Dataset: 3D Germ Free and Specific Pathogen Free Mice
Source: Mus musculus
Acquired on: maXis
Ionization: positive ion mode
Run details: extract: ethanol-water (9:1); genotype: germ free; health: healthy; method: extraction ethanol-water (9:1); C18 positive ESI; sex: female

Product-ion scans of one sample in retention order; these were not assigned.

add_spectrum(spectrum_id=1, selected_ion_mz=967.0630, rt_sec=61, x=np.array([112.9030, 183.1021, 200.0729, 468.5418, 517.0225, 546.7775, 614.7981, 642.6992, 648.6595, 686.6960, 781.5967, 891.2571, 910.6544, 922.0032, 922.4987, 923.0106, 923.8449, 924.0075]), h=np.array([11.3, 13.4, 10.3, 10.5, 12.8, 11.3, 11.5, 16.4, 9.2, 12.0, 11.7, 9.6, 12.6, 100.0, 15.1, 55.1, 9.4, 11.3]))

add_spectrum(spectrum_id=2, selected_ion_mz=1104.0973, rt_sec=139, x=np.array([143.0654, 144.8732, 165.0892, 183.1009, 184.1058, 185.0456, 201.1594, 211.0842, 241.0751, 712.7116, 800.6614, 820.7765, 865.7864, 943.9982, 966.5166, 1010.0200, 1039.9431, 1040.0969]), h=np.array([10.2, 15.9, 12.2, 100.0, 8.4, 11.3, 10.0, 8.9, 10.8, 10.6, 8.4, 7.7, 12.2, 24.6, 9.3, 9.5, 8.9, 7.7]))

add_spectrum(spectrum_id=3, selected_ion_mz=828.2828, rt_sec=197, x=np.array([56.9253, 106.0717, 160.0498, 174.0571, 177.0941, 192.0477, 259.0906, 288.2920, 289.1109, 334.0862, 335.0882, 343.7491, 350.1146, 351.1184, 477.0910, 501.1523, 549.0106, 778.8588]), h=np.array([5.6, 14.5, 9.3, 15.8, 5.3, 28.8, 6.0, 5.6, 4.9, 5.2, 5.0, 6.3, 100.0, 18.2, 5.0, 11.2, 5.0, 5.0]))

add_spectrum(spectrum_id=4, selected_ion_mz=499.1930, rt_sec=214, x=np.array([109.0380, 133.0709, 151.0415, 185.0404, 241.1063, 257.1300, 265.1409, 275.7812, 281.1347, 283.1501, 284.2966, 302.1061, 313.0487, 321.0691, 329.1656, 331.0689, 364.9674, 499.1929]), h=np.array([10.3, 9.1, 9.4, 9.4, 8.8, 10.0, 9.5, 11.2, 9.7, 18.9, 11.5, 9.8, 9.8, 9.5, 10.7, 9.2, 9.8, 100.0]))

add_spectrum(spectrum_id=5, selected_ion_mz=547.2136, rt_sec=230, x=np.array([103.0577, 105.0792, 159.0419, 163.0754, 219.0334, 277.1065, 295.1332, 303.1124, 307.0914, 324.0930, 337.1063, 340.0519, 354.1649, 365.2029, 367.2038, 384.1981, 509.5020, 547.2160]), h=np.array([9.5, 9.5, 9.2, 9.5, 9.2, 11.3, 10.3, 9.4, 11.5, 11.5, 11.5, 10.7, 10.8, 11.2, 14.1, 9.2, 9.9, 100.0]))

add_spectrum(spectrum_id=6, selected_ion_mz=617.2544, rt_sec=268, x=np.array([95.0566, 97.0756, 109.0691, 115.0462, 128.9214, 149.0963, 185.0403, 199.0676, 259.0907, 273.0874, 275.0707, 275.2036, 341.1229, 349.0930, 403.2554, 487.0815, 615.2438, 617.2546]), h=np.array([5.7, 6.3, 6.5, 6.0, 5.8, 7.1, 6.1, 6.0, 6.9, 6.2, 9.6, 5.9, 6.7, 7.8, 6.0, 6.2, 11.2, 100.0]))

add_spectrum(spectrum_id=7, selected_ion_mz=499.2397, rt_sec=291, x=np.array([85.9409, 97.0776, 116.9257, 123.0851, 141.0957, 163.0830, 163.1198, 164.0872, 165.0000, 183.0073, 248.1448, 259.1644, 261.1105, 262.1147, 263.1174, 267.0573, 455.2177, 497.2722]), h=np.array([5.4, 7.3, 6.0, 5.3, 5.7, 8.1, 5.6, 6.6, 7.0, 7.1, 6.8, 5.8, 100.0, 9.6, 11.4, 5.4, 5.3, 11.0]))

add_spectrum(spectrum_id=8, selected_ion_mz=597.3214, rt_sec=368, x=np.array([80.0338, 107.0927, 133.0912, 135.1217, 136.9369, 206.1578, 207.1350, 227.1325, 286.0588, 371.2218, 409.1447, 409.2220, 410.2214, 411.2140, 429.9819, 437.2090, 439.9856, 597.3203]), h=np.array([12.6, 13.8, 12.1, 17.1, 15.8, 11.7, 12.5, 15.4, 11.9, 11.7, 13.0, 29.0, 12.5, 12.5, 11.9, 31.7, 12.1, 100.0]))

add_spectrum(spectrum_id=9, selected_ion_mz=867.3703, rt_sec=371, x=np.array([114.0697, 185.1350, 193.9296, 226.1447, 227.1232, 301.1877, 307.1680, 310.2309, 328.9672, 437.2071, 453.1668, 453.7132, 454.1721, 454.8275, 455.1688, 590.2755, 611.3262, 865.4130]), h=np.array([5.0, 6.2, 4.4, 5.1, 4.4, 5.2, 4.8, 4.9, 4.4, 11.4, 100.0, 4.6, 32.1, 4.4, 6.6, 4.7, 5.0, 5.6]))

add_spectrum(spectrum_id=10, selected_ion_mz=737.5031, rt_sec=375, x=np.array([155.1479, 187.0766, 227.1202, 291.2054, 294.1402, 309.1639, 370.1885, 395.1890, 423.2895, 425.2425, 427.2083, 437.1910, 507.2967, 511.3117, 641.2701, 699.2862, 735.4501, 737.4991]), h=np.array([11.5, 12.3, 11.1, 12.2, 13.4, 11.3, 12.0, 13.8, 11.6, 12.9, 11.5, 14.8, 12.2, 11.8, 11.5, 13.2, 12.0, 100.0]))

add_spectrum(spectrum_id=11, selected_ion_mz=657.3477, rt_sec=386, x=np.array([77.0465, 165.1710, 195.1022, 227.1251, 277.1658, 282.1453, 335.1538, 337.1051, 338.1075, 339.1082, 340.1116, 344.1473, 349.2104, 417.3109, 422.8272, 470.2599, 617.3981, 655.3214]), h=np.array([15.6, 16.8, 22.4, 25.2, 15.2, 14.7, 16.8, 73.1, 100.0, 76.6, 39.5, 16.1, 19.6, 15.2, 19.4, 18.0, 15.0, 17.8]))

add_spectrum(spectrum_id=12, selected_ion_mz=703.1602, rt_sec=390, x=np.array([157.1000, 175.1000, 179.0048, 337.1004, 349.7827, 357.6559, 363.2603, 371.0794, 389.0451, 389.1368, 390.0493, 391.0420, 407.0572, 408.0608, 409.0529, 410.0552, 411.0673, 425.0650]), h=np.array([4.2, 5.5, 4.3, 7.6, 4.9, 4.4, 4.2, 4.8, 43.3, 4.9, 8.8, 9.9, 100.0, 24.9, 27.7, 6.9, 5.7, 5.9]))
